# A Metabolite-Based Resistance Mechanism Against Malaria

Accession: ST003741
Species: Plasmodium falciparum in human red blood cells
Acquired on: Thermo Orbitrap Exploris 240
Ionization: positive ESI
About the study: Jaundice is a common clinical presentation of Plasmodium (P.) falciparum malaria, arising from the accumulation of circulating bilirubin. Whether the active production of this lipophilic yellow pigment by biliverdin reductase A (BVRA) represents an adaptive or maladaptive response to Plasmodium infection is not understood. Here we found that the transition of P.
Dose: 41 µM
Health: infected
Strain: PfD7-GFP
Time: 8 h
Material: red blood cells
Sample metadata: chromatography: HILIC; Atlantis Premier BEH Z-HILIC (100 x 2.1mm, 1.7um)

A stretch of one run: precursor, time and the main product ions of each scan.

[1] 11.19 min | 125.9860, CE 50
68.719 83
80.258 73
84.959 93
96.540 76
108.044 100

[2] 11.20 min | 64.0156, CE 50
46.320 100

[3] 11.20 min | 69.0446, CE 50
50.618 10
53.401 12
56.691 9
61.420 9
62.377 10
64.849 9
69.045 100

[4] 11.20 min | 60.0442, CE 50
42.034 3
43.018 34
60.044 100

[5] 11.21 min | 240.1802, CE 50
52.571 100
54.338 95
64.057 94
69.803 99
99.937 94
110.046 98

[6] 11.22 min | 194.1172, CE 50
58.065 32
107.049 21
135.044 100
182.047 8
194.118 85

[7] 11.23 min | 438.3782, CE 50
58.312 87
112.814 81
127.470 100
181.345 80
281.201 85
353.667 87

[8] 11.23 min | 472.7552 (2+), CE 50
136.727 100
423.975 90
470.927 95

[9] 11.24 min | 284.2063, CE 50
59.462 81
83.854 93
96.812 88
103.468 94
119.676 80
124.811 80
200.011 100

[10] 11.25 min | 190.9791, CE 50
46.479 91
47.536 87
47.797 88
99.656 83
120.266 100
138.882 97

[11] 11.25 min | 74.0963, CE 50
46.065 9
74.096 100

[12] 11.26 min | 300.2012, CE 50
63.308 73
79.602 81
89.060 100
102.992 66
108.533 69
183.337 75
190.402 82
195.564 90
197.631 82
248.166 70

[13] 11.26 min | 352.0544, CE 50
50.046 91
53.992 99
115.046 100
334.989 97

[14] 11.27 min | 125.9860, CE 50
44.146 49
44.714 55
55.725 48
95.666 46
108.044 100

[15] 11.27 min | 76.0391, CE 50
43.651 48
56.934 51
58.547 52
70.968 62
73.439 41
76.039 100

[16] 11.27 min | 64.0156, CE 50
41.207 90
43.174 90
56.617 94
58.982 100

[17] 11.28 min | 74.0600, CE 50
46.065 100

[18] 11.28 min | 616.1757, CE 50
304.237 25
319.394 24
483.130 30
497.146 59
498.150 100
557.164 62
611.489 27
616.177 79

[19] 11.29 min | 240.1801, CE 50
67.043 79
98.926 89
132.163 100

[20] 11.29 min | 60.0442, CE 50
42.034 2
43.018 34
60.044 100

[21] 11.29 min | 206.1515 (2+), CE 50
58.065 26
70.065 34
84.081 33
203.355 17
206.152 100
249.661 19
286.690 20
351.810 20

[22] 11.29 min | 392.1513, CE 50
68.026 90
79.978 80
114.011 72
119.036 70
203.975 85
223.849 68
234.097 74
347.094 100

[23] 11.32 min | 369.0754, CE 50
58.065 100
84.081 59
206.917 56
369.078 99

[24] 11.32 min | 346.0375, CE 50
50.825 81
53.259 76
54.501 74
55.914 85
77.968 82
88.252 73
113.472 100
126.452 82

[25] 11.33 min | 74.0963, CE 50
46.065 12
74.096 100

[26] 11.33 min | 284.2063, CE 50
68.540 83
72.023 90
90.974 100
94.203 96
115.916 85

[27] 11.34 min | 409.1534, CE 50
108.620 96
137.971 100
192.542 89

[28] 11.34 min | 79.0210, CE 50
45.290 22
79.021 100

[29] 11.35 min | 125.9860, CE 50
46.365 41
48.575 41
79.591 40
84.960 73
108.044 100

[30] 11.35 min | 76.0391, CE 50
45.302 41
45.983 36
50.689 36
55.892 45
76.039 100

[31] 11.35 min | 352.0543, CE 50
52.390 57
58.371 53
98.162 49
128.873 50
149.556 55
150.704 59
223.013 100
289.314 56

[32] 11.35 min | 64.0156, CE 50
41.739 100

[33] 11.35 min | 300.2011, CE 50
58.137 100
142.890 90
148.089 79
213.381 80

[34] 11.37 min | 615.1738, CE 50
135.024 100
168.809 94
201.914 100
225.738 91

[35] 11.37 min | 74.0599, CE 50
46.065 100

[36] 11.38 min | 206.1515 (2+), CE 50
55.884 3
57.138 3
58.065 24
60.081 8
70.065 9
84.081 28
90.686 3
138.091 3
150.717 3
206.152 100
241.155 7
285.103 3

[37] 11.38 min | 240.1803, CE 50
52.025 85
58.102 92
78.293 83
111.547 100
114.101 82
199.244 94

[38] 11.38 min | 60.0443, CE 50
42.034 2
43.018 34
60.044 100

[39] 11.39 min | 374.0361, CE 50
64.624 68
71.560 68
99.078 71
130.083 72
374.039 100

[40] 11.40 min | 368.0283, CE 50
74.824 88
82.855 100
83.801 89
95.157 90
179.607 83

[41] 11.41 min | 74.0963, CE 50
46.065 11
74.096 100

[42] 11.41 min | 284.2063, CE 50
55.982 84
75.208 83
91.585 82
193.346 100
209.804 81

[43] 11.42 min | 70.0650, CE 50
46.250 20
70.065 100

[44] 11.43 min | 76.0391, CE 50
50.560 46
76.040 100

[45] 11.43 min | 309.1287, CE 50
59.037 26
76.022 100
84.045 76
228.895 32
281.060 29

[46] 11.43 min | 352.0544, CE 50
60.755 75
68.570 81
73.630 73
74.381 77
74.386 100
84.154 73
326.222 74

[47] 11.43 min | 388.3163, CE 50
50.298 82
52.827 83
70.339 100
74.749 87
160.156 78
206.197 97
245.329 84

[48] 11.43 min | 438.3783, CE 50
55.229 86
64.067 88
64.779 89
90.456 85
195.465 97
340.781 100

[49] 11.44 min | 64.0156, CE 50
44.090 88
45.197 93
47.305 95
47.797 100
50.502 83

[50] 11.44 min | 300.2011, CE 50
51.815 95
87.959 87
95.134 100
104.942 94
112.402 86

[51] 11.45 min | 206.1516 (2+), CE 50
58.065 22
60.081 8
70.065 16
81.034 1
84.081 29
85.065 2
98.096 1
99.286 1
106.163 1
125.073 1
128.107 4
138.091 3
143.155 2
161.627 2
183.149 2
183.625 2
184.158 6
206.152 100
241.154 9
358.947 1
